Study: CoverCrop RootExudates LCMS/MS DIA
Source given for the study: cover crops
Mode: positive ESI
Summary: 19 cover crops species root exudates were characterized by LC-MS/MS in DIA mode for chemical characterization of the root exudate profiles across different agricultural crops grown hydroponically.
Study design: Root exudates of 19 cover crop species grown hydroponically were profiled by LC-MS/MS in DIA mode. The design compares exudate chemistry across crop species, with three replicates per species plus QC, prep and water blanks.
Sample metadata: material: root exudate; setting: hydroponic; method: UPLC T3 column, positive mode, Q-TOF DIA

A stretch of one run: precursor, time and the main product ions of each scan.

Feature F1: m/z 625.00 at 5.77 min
91.0543:248,
93.0701:124,
105.0697:271,
114.0915:414,
115.0543:225,
119.0852:197,
121.1007:134,
128.0633:167,
131.0846:172,
133.0993:161,
141.0701:113,
145.1007:101,
149.0233:195,
149.0962:165,
156.1013:119,
157.0994:102,
166.0501:107,
207.0652:105,
210.1300:324,
224.1418:210,
225.1500:142,
226.1573:212,
228.1683:216,
229.0473:168,
238.1576:190,
240.1745:999,
241.1774:207,
242.1899:135,
244.2052:266,
252.1743:610,
253.1770:113,
256.2057:238,
315.1761:180,
435.1266:134,
442.2436:169,
457.2186:131

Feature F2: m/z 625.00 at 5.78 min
91.0541:234,
93.0696:122,
105.0699:225,
114.0914:449,
115.0542:191,
119.0850:186,
121.1012:131,
128.0632:158,
131.0849:182,
133.0993:128,
149.0233:150,
149.0957:176,
156.1012:370,
157.1012:118,
207.0656:123,
210.1311:292,
211.1342:103,
224.1418:239,
225.1508:162,
226.1572:206,
228.1676:185,
229.0478:231,
238.1579:171,
240.1743:999,
241.1770:185,
242.1888:145,
244.2055:269,
252.1745:679,
253.1773:125,
254.1892:102,
256.2055:204,
315.1763:204,
435.1266:180,
442.2458:194,
457.2196:133,
475.2512:106

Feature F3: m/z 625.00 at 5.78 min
91.0543:221,
93.0699:164,
105.0697:187,
114.0915:468,
115.0542:191,
119.0852:200,
121.1009:156,
128.0631:154,
131.0847:207,
133.0997:107,
149.0236:141,
149.0962:180,
156.1014:828,
157.1013:155,
207.0651:146,
210.1306:271,
224.1426:245,
225.1500:176,
226.1568:206,
228.1603:106,
228.1738:136,
229.0472:277,
238.1567:215,
240.1741:999,
241.1774:189,
242.1887:134,
244.2054:312,
252.1745:715,
253.1770:148,
254.1886:130,
256.2049:214,
284.1643:104,
315.1768:256,
435.1256:216,
442.2446:163,
475.2500:141

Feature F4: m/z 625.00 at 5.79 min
91.0544:218,
93.0695:148,
105.0699:168,
114.0915:437,
115.0546:175,
119.0855:185,
121.1006:131,
128.0632:130,
131.0852:196,
149.0234:113,
149.0958:185,
156.1018:999,
157.1022:190,
190.0861:102,
192.1015:142,
207.0655:128,
210.1293:193,
224.1416:204,
225.1501:147,
226.1567:156,
228.1732:134,
229.0477:235,
238.1569:187,
240.1746:787,
241.1771:142,
242.1889:130,
244.2057:296,
252.1747:583,
253.1770:129,
254.1896:123,
256.2057:198,
284.1646:161,
315.1770:229,
320.2221:108,
435.1266:213,
475.2506:125

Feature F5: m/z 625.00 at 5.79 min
91.0541:254,
93.0698:170,
100.0759:157,
105.0701:165,
114.0910:444,
115.0541:181,
119.0853:242,
121.1006:132,
128.0633:142,
131.0846:195,
149.0233:117,
149.0959:211,
156.1013:999,
157.1021:171,
182.1167:151,
190.0862:126,
192.1012:184,
207.0651:116,
210.1319:178,
224.1422:208,
225.1499:124,
226.1568:160,
228.1662:224,
229.0473:196,
238.1574:227,
240.1740:694,
241.1770:138,
242.1891:126,
244.2053:391,
252.1743:604,
254.1898:122,
256.2047:218,
284.1639:200,
315.1758:255,
435.1250:175,
475.2477:114

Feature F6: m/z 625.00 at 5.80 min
91.0544:388,
93.0699:225,
100.0759:271,
105.0700:266,
114.0912:713,
115.0543:289,
119.0852:388,
121.1006:201,
128.0632:215,
131.0844:284,
149.0956:310,
156.1011:992,
157.1010:213,
182.1157:212,
183.1488:255,
192.1011:209,
208.1120:186,
210.1299:268,
222.1284:370,
224.1419:318,
225.1503:178,
226.1574:251,
228.1596:187,
228.1738:180,
229.0474:215,
238.1580:381,
240.1738:999,
241.1763:219,
242.1880:170,
244.2052:772,
252.1737:763,
256.2056:368,
284.1643:256,
285.1100:270,
315.1755:362,
519.2769:173

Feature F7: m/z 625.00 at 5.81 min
91.0542:339,
93.0694:187,
100.0757:176,
105.0702:247,
114.0912:673,
115.0543:242,
119.0856:424,
121.1010:199,
128.0626:182,
131.0847:282,
149.0959:312,
156.1009:484,
157.1013:158,
183.1487:330,
207.1034:146,
209.1199:149,
210.1288:214,
210.1499:160,
221.1263:151,
222.1283:704,
223.1325:221,
224.1413:257,
226.1582:242,
228.1655:300,
235.1338:163,
238.1568:344,
240.1740:999,
241.1769:182,
242.1886:159,
244.2054:811,
252.1745:626,
256.2059:349,
285.1096:483,
315.1758:311,
513.1349:169,
519.2767:164

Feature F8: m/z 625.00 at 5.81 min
91.0540:245,
93.0697:122,
105.0702:197,
107.0850:120,
114.0913:459,
115.0542:182,
119.0852:309,
121.1007:141,
128.0630:150,
131.0847:212,
137.0596:116,
149.0958:227,
156.0998:143,
183.1492:224,
207.1036:169,
210.1272:131,
221.1267:176,
222.1280:999,
223.1319:258,
224.1411:178,
226.1563:175,
228.1657:206,
235.1332:134,
238.1576:223,
240.1740:862,
241.1773:156,
244.2054:603,
252.1744:436,
256.2051:254,
285.1097:489,
303.2066:180,
315.1749:163,
365.1203:130,
442.2443:163,
513.1359:213,
604.3331:211

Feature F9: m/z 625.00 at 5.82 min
91.0543:178,
105.0698:130,
107.0853:92,
112.1120:105,
114.0915:308,
115.0548:127,
119.0856:175,
121.1007:103,
128.0629:103,
131.0847:135,
137.0595:92,
149.0957:150,
159.1162:108,
183.1488:98,
207.1034:147,
210.1269:90,
221.1253:153,
222.1279:999,
223.1322:234,
224.1411:113,
228.1661:137,
235.1332:101,
238.1577:129,
240.1744:575,
241.1767:107,
244.2059:365,
252.1748:318,
256.2054:151,
285.1097:429,
303.2063:144,
315.1745:86,
365.1208:139,
442.2452:156,
513.1364:191,
604.3330:215,
604.8357:116

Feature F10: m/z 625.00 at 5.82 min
91.0544:185,
105.0698:132,
107.0850:95,
112.1121:401,
114.0913:287,
115.0543:111,
119.0853:130,
121.1003:91,
128.0629:89,
131.0847:129,
137.0595:97,
147.0786:87,
149.0962:139,
159.1165:160,
177.1257:90,
207.1035:150,
221.1263:143,
222.1278:999,
223.1324:244,
224.1401:105,
228.1646:93,
235.1334:89,
238.1575:118,
240.1742:497,
241.1772:95,
244.2055:312,
252.1745:292,
256.2057:151,
285.1096:447,
303.2070:130,
345.1775:150,
365.1205:156,
442.2445:165,
513.1364:252,
604.3326:234,
604.8360:111

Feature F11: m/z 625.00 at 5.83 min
91.0543:180,
93.0699:76,
105.0699:117,
107.0860:80,
112.1122:999,
114.0914:226,
115.0544:85,
119.0852:93,
128.0633:75,
130.0503:103,
131.0843:109,
133.0998:77,
137.0600:92,
147.0780:86,
149.0958:105,
159.1161:184,
177.1263:91,
207.1037:91,
210.1288:74,
221.1259:89,
222.1277:660,
223.1328:172,
235.1321:83,
238.1580:88,
240.1743:379,
244.2057:267,
252.1741:250,
256.2058:125,
276.2323:79,
285.1098:422,
303.2072:73,
345.1773:171,
365.1203:175,
442.2451:121,
513.1366:246,
604.3332:130

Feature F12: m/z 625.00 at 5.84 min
83.0857:58,
91.0544:88,
93.0698:43,
105.0699:59,
107.0857:43,
112.1121:999,
113.1153:72,
114.0915:109,
115.0542:40,
119.0854:46,
130.0507:56,
131.0852:55,
133.0995:42,
137.0594:44,
147.0778:44,
149.0956:51,
159.1165:105,
177.1261:49,
222.1282:230,
223.1333:64,
228.1652:43,
238.1578:49,
240.1741:187,
244.2058:155,
252.1740:130,
256.2051:69,
276.2324:81,
285.1095:198,
345.1782:87,
365.1206:78,
442.2440:46,
513.1360:116

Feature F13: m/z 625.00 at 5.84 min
83.0854:51,
91.0543:60,
105.0699:41,
112.1122:999,
113.1152:76,
114.0914:82,
159.1161:57,
222.1279:99,
240.1746:157,
244.2057:115,
246.2427:46,
252.1741:93,
256.2055:52,
276.2323:85,
285.1096:117,
345.1774:51,
513.1364:62

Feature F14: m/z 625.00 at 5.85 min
83.0855:53,
91.0542:51,
112.1120:999,
113.1150:78,
114.0913:85,
222.1281:52,
238.1574:44,
240.1741:185,
244.2052:106,
246.2422:54,
252.1738:109,
256.2050:57,
276.2315:85,
285.1095:79,
519.2758:41

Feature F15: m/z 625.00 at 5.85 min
83.0859:51,
91.0541:60,
105.0701:44,
112.1120:999,
113.1150:72,
114.0913:119,
131.0844:47,
149.0959:51,
224.1415:40,
226.1568:44,
229.0478:45,
234.1275:74,
238.1577:67,
240.1743:248,
241.1770:50,
242.1887:41,
244.2056:128,
246.2424:65,
252.1740:169,
256.2053:82,
276.2317:83,
285.1096:53,
519.2751:53

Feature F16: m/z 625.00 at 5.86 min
83.0854:51,
91.0543:107,
93.0700:62,
98.0965:50,
105.0700:76,
112.1121:999,
113.1152:68,
114.0914:223,
115.0543:76,
119.0857:64,
121.1005:77,
128.0631:61,
131.0848:108,
149.0957:112,
210.1301:73,
221.0745:66,
222.1276:57,
224.1407:66,
226.1580:95,
228.1657:118,
229.0480:62,
234.1275:191,
235.1320:68,
238.1577:118,
240.1743:432,
241.1764:79,
242.1889:72,
244.2055:205,
246.2422:81,
252.1742:358,
253.1776:64,
254.1895:79,
256.2054:147,
276.2322:94,
464.2583:93,
519.2758:85

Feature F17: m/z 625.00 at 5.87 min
91.0543:280,
93.0699:200,
98.0967:219,
105.0700:199,
112.1121:999,
114.0915:517,
115.0541:214,
119.0850:158,
121.0649:128,
121.1010:230,
128.0633:147,
129.0692:112,
131.0849:327,
145.1006:108,
149.0955:346,
200.1309:110,
210.1316:184,
221.0749:142,
222.1263:112,
224.1422:148,
226.1576:220,
228.1658:308,
234.1275:478,
235.1317:147,
238.1579:300,
240.1743:850,
241.1772:174,
242.1893:164,
244.2055:435,
252.1743:852,
253.1774:158,
254.1896:192,
256.2055:342,
262.2167:130,
464.2580:165,
519.2761:187

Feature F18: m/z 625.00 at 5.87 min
91.0542:400,
93.0696:261,
98.0965:364,
105.0698:248,
107.0853:138,
112.1123:482,
114.0914:616,
115.0543:291,
119.0852:196,
121.0652:175,
121.1007:314,
128.0632:185,
129.0694:135,
131.0851:492,
145.1003:140,
149.0239:154,
149.0959:490,
200.1289:135,
210.1292:198,
210.1478:172,
222.1278:158,
224.1416:167,
226.1563:199,
228.1672:388,
234.1276:422,
238.1582:395,
240.1741:999,
241.1772:200,
242.1889:172,
244.2057:541,
252.1744:946,
253.1775:177,
254.1902:188,
256.2057:398,
262.2160:230,
519.2762:225

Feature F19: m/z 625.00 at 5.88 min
77.0388:128,
91.0543:317,
93.0697:200,
98.0967:248,
105.0699:220,
107.0854:115,
112.1123:169,
114.0914:504,
115.0542:237,
119.0856:159,
121.0654:124,
121.1009:264,
128.0634:165,
129.0688:124,
131.0851:390,
145.1000:110,
149.0233:149,
149.0960:377,
200.1299:114,
210.1310:258,
222.1277:204,
224.1411:145,
226.1574:134,
228.1678:353,
234.1279:233,
238.1585:326,
240.1742:999,
241.1771:192,
242.1889:133,
244.2057:464,
252.1747:732,
253.1778:129,
254.1892:131,
256.2053:338,
262.2167:173,
519.2765:224

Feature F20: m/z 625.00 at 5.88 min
77.0387:103,
91.0544:238,
93.0699:138,
98.0966:124,
105.0703:192,
114.0914:396,
115.0540:203,
119.0857:130,
121.0649:100,
121.1009:176,
128.0635:141,
129.0688:90,
131.0849:256,
145.1009:88,
149.0229:135,
149.0958:270,
167.0721:91,
207.0658:87,
210.1308:213,
222.1270:195,
224.1414:110,
228.1718:181,
234.1266:108,
238.1582:217,
240.1743:999,
241.1760:205,
242.1888:118,
244.2060:403,
246.1315:163,
252.1741:572,
253.1772:97,
254.1883:99,
256.2053:276,
348.2526:124,
371.1658:102,
519.2762:216

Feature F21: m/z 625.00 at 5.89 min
77.0387:136,
79.0547:76,
91.0540:214,
93.0700:101,
100.1124:76,
103.0539:77,
105.0698:230,
107.0852:78,
114.0912:366,
115.0538:239,
119.0858:118,
121.0650:77,
121.1006:131,
128.0631:97,
131.0848:172,
149.0237:141,
149.0957:201,
207.0648:87,
210.1311:163,
222.1276:188,
223.1357:77,
224.1399:85,
228.1668:177,
238.1569:151,
240.1741:999,
241.1765:204,
242.1881:109,
244.2055:342,
246.1313:225,
252.1745:499,
253.1774:85,
256.2055:224,
348.2521:184,
371.1660:92,
403.1006:78,
519.2764:193

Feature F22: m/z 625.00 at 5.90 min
77.0388:250,
79.0545:124,
91.0544:274,
93.0698:105,
103.0542:140,
105.0698:356,
114.0914:397,
115.0543:383,
119.0855:125,
121.1005:120,
128.0622:118,
131.0847:186,
133.0648:104,
149.0232:147,
149.0957:201,
161.0595:116,
207.0661:119,
210.1280:106,
210.1472:115,
222.1272:154,
228.1665:190,
230.1003:99,
231.1068:121,
238.1563:108,
240.1742:999,
241.1764:195,
242.1879:125,
244.2055:356,
246.1308:317,
252.1746:480,
253.1776:92,
256.2055:250,
266.1882:99,
348.2526:230,
403.1006:113,
519.2770:192

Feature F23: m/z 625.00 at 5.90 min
77.0386:396,
79.0545:211,
91.0542:412,
103.0541:248,
105.0699:566,
114.0914:472,
115.0539:658,
117.0695:131,
119.0852:146,
121.0647:119,
121.1008:152,
128.0630:137,
131.0848:196,
133.0649:179,
149.0237:200,
149.0956:260,
154.1227:195,
161.0596:234,
193.0860:133,
207.0656:164,
222.1268:133,
228.1653:210,
229.0469:141,
231.1064:143,
240.1743:999,
241.1769:189,
242.1887:133,
244.2056:422,
246.1305:339,
252.1746:533,
256.2057:289,
348.2523:226,
403.0994:199,
464.2592:142,
519.2770:211,
533.2542:126

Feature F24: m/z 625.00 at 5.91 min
77.0386:538,
79.0539:250,
91.0541:537,
103.0541:335,
105.0698:775,
114.0913:591,
115.0540:879,
116.0602:153,
117.0695:172,
119.0851:171,
121.1012:179,
128.0630:164,
131.0853:236,
133.0651:240,
149.0234:274,
149.0956:290,
154.1224:447,
161.0595:319,
172.1322:332,
193.0861:169,
207.0650:242,
228.1647:244,
229.0469:250,
240.1741:999,
241.1768:173,
242.1893:146,
244.2057:450,
246.1283:259,
252.1740:510,
254.1888:156,
256.2051:318,
348.2530:198,
403.0995:289,
464.2586:161,
519.2763:165,
533.2554:157

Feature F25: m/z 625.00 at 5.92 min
77.0389:622,
79.0544:324,
91.0544:627,
93.0697:148,
103.0543:391,
105.0700:896,
114.0914:600,
115.0542:999,
116.0606:151,
117.0692:181,
119.0858:217,
121.0654:150,
121.1009:194,
128.0629:176,
131.0853:253,
133.0653:286,
149.0235:361,
149.0956:296,
154.1224:877,
161.0594:342,
172.1328:965,
193.0862:194,
207.0656:308,
228.1669:283,
229.0474:356,
240.1739:964,
241.1772:174,
244.2057:536,
252.1747:578,
254.1895:219,
256.2053:384,
265.1420:146,
287.1252:154,
348.2525:194,
403.0990:444,
464.2587:169

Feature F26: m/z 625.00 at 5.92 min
77.0388:361,
79.0542:174,
91.0542:389,
93.0699:107,
103.0543:243,
105.0700:552,
109.1011:120,
114.0915:388,
115.0542:597,
117.0697:110,
119.0852:167,
121.1012:123,
128.0631:136,
131.0851:172,
133.0655:171,
149.0232:272,
149.0958:196,
154.1227:735,
161.0597:227,
172.1329:999,
173.1349:130,
193.0858:109,
207.0648:225,
210.1487:117,
228.1693:166,
229.0471:240,
238.1592:115,
240.1740:559,
244.2061:391,
252.1744:382,
254.1905:179,
256.2053:255,
287.1253:99,
336.2530:142,
348.2525:140,
403.0993:336

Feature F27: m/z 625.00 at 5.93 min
77.0386:226,
79.0542:124,
91.0544:287,
93.0698:89,
103.0546:148,
105.0699:373,
109.1011:112,
114.0914:312,
115.0543:381,
117.0693:85,
119.0853:153,
121.1011:92,
128.0630:99,
131.0847:133,
133.0650:110,
133.1005:80,
149.0237:242,
149.0953:151,
154.1227:644,
161.0599:142,
172.1332:999,
173.1354:124,
191.1431:114,
207.0658:160,
228.1722:138,
229.0473:172,
238.1580:101,
240.1744:440,
244.2058:324,
252.1744:350,
254.1910:150,
256.2053:236,
336.2525:149,
348.2534:107,
403.0998:236,
557.1630:81

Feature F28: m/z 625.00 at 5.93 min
77.0387:214,
79.0543:116,
91.0545:259,
93.0698:99,
103.0540:122,
105.0698:342,
109.1010:120,
114.0913:363,
115.0542:330,
119.0852:171,
121.1003:99,
128.0630:119,
131.0849:143,
149.0237:204,
149.0959:153,
154.1226:593,
161.0598:110,
172.1329:999,
173.1353:133,
191.1431:152,
196.1326:92,
207.0654:148,
210.1297:109,
228.1684:201,
229.0472:141,
238.1578:132,
240.1738:517,
241.1777:94,
244.2058:371,
252.1744:426,
254.1893:162,
256.2056:287,
283.0947:100,
336.2530:154,
403.0995:212,
557.1619:172

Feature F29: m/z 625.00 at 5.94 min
77.0387:244,
79.0540:138,
91.0543:359,
93.0703:163,
103.0547:151,
105.0699:446,
114.0914:564,
115.0540:365,
119.0852:230,
121.1006:163,
128.0630:182,
131.0852:221,
149.0231:237,
149.0954:237,
154.1226:575,
156.1380:237,
172.1328:999,
191.1431:215,
207.0655:175,
210.1429:141,
224.1426:140,
228.1695:250,
229.0482:154,
238.1567:219,
240.1742:896,
241.1757:168,
244.2057:580,
252.1746:674,
254.1900:277,
256.2055:481,
266.1909:136,
283.0944:151,
336.2524:162,
403.0989:187,
519.2759:165,
557.1617:383

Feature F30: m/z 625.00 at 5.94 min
77.0387:190,
91.0542:300,
93.0702:158,
105.0698:382,
114.0915:592,
115.0545:333,
119.0858:194,
121.1009:185,
128.0626:199,
131.0849:227,
149.0239:225,
149.0958:245,
154.1226:272,
156.1384:512,
172.1326:529,
191.1432:142,
207.0652:137,
210.1292:195,
222.1282:137,
224.1432:170,
225.1509:135,
228.1607:161,
238.1574:236,
240.1743:999,
241.1770:192,
242.1889:135,
244.2060:604,
252.1745:739,
253.1773:148,
254.1895:331,
256.2055:563,
283.0945:177,
403.0999:146,
519.2764:228,
557.1617:619,
558.1661:153

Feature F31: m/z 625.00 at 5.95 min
77.0387:137,
91.0546:288,
93.0704:143,
100.1124:128,
105.0700:315,
114.0915:576,
115.0544:292,
119.0855:179,
121.1008:173,
128.0627:209,
129.0697:129,
131.0844:237,
149.0237:170,
149.0956:251,
156.1385:639,
172.1323:185,
207.0658:128,
210.1266:148,
224.1428:175,
225.1514:155,
228.1655:237,
238.1572:232,
240.1742:999,
241.1768:199,
242.1879:140,
244.2054:600,
252.1743:767,
253.1771:157,
254.1901:490,
256.2055:583,
268.2093:136,
283.0947:158,
403.1005:127,
519.2761:238,
557.1623:867,
558.1666:217

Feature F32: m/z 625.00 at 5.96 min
91.0545:258,
93.0695:131,
105.0697:250,
114.0916:619,
115.0546:252,
119.0857:173,
121.1009:170,
128.0639:207,
129.0695:124,
131.0847:220,
149.0233:200,
149.0958:236,
156.1381:527,
184.1321:390,
207.0661:145,
210.1299:186,
210.1488:142,
224.1431:200,
225.1503:131,
228.1637:213,
238.1576:192,
240.1745:999,
241.1760:193,
242.1893:176,
244.2057:624,
252.1743:740,
253.1774:147,
254.1904:778,
255.1936:152,
256.2054:625,
268.2100:148,
403.1008:143,
475.2490:146,
519.2770:207,
557.1624:938,
558.1664:233

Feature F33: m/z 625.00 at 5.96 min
84.0447:73,
91.0544:116,
105.0702:115,
114.0913:281,
115.0548:96,
119.0856:93,
121.1005:71,
128.0633:90,
131.0848:106,
149.0235:108,
149.0960:112,
156.1387:158,
184.1330:999,
185.1347:124,
207.0655:76,
210.1277:76,
210.1462:82,
224.1427:99,
228.1627:92,
238.1580:82,
240.1742:482,
241.1759:92,
242.1890:85,
244.2060:328,
252.1747:374,
254.1910:592,
255.1938:113,
256.2057:328,
258.2207:79,
268.2113:73,
348.2536:92,
403.0997:92,
475.2526:70,
519.2767:63,
557.1622:348,
558.1677:85

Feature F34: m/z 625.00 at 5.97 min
84.0445:74,
102.0549:62,
114.0915:102,
149.0235:45,
149.0956:40,
184.1331:999,
185.1353:119,
240.1740:163,
244.2059:122,
252.1745:134,
254.1910:251,
255.1940:48,
256.2054:119,
258.2216:45,
348.2528:87,
557.1617:62

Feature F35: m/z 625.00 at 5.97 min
84.0445:79,
102.0549:65,
114.0916:61,
184.1332:999,
185.1359:131,
240.1740:98,
244.2061:77,
252.1743:87,
254.1912:146,
256.2055:70,
348.2532:98

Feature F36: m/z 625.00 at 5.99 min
84.0445:76,
102.0548:62,
114.0914:68,
184.1331:999,
185.1357:130,
240.1733:106,
244.2055:79,
252.1744:119,
254.1906:90,
256.2055:78,
348.2528:97

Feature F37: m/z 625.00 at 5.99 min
84.0448:71,
91.0545:71,
102.0548:61,
105.0701:71,
114.0914:120,
115.0543:77,
149.0960:41,
184.1332:999,
185.1352:128,
186.1473:69,
236.1424:46,
240.1733:168,
242.1897:45,
244.2059:138,
252.1746:214,
253.1774:43,
254.1902:133,
256.2052:130,
258.2212:41,
266.1920:44,
285.1101:42,
348.2530:94,
389.2502:69,
486.2717:75,
563.3020:42

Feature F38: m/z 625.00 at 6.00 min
77.0386:130,
79.0541:77,
91.0544:199,
103.0542:89,
105.0701:244,
114.0915:306,
115.0544:258,
119.0856:82,
128.0629:81,
131.0847:90,
133.0649:85,
149.0957:100,
161.0598:117,
184.1331:999,
185.1344:133,
186.1479:169,
210.1485:77,
228.1648:120,
236.1429:134,
238.1576:96,
240.1733:318,
242.1896:104,
244.2058:311,
252.1747:571,
253.1778:109,
254.1899:314,
256.2054:318,
258.2209:75,
266.1919:99,
285.1104:146,
297.1667:90,
348.2535:95,
389.2500:212,
486.2705:132,
519.2764:86,
563.3034:95

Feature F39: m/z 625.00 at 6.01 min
77.0390:305,
79.0542:174,
91.0544:413,
103.0542:190,
105.0699:566,
114.0914:497,
115.0543:614,
117.0694:129,
119.0856:134,
128.0632:142,
131.0850:161,
133.0654:208,
149.0961:166,
161.0594:274,
184.1329:599,
186.1476:195,
210.1450:211,
228.1671:261,
236.1423:244,
238.1585:214,
240.1733:454,
242.1895:148,
244.2062:517,
249.0447:129,
252.1746:999,
253.1774:188,
254.1900:619,
256.2057:569,
258.2215:140,
266.1909:137,
285.1095:282,
297.1667:139,
389.2505:431,
486.2713:145,
519.2764:170,
563.3027:233

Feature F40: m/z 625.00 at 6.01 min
77.0388:340,
79.0541:185,
91.0543:419,
103.0543:216,
105.0700:622,
107.0859:141,
114.0914:499,
115.0541:677,
117.0694:135,
119.0857:146,
128.0626:136,
131.0850:157,
133.0655:208,
149.0964:187,
161.0593:308,
184.1318:210,
210.1483:157,
228.1669:276,
236.1427:241,
237.1499:134,
238.1582:246,
240.1738:426,
242.1895:133,
244.2057:501,
249.0439:147,
252.1742:999,
253.1779:197,
254.1900:667,
256.2056:515,
258.2211:141,
268.2099:146,
272.2016:146,
285.1101:312,
389.2503:474,
519.2757:177,
563.3012:318
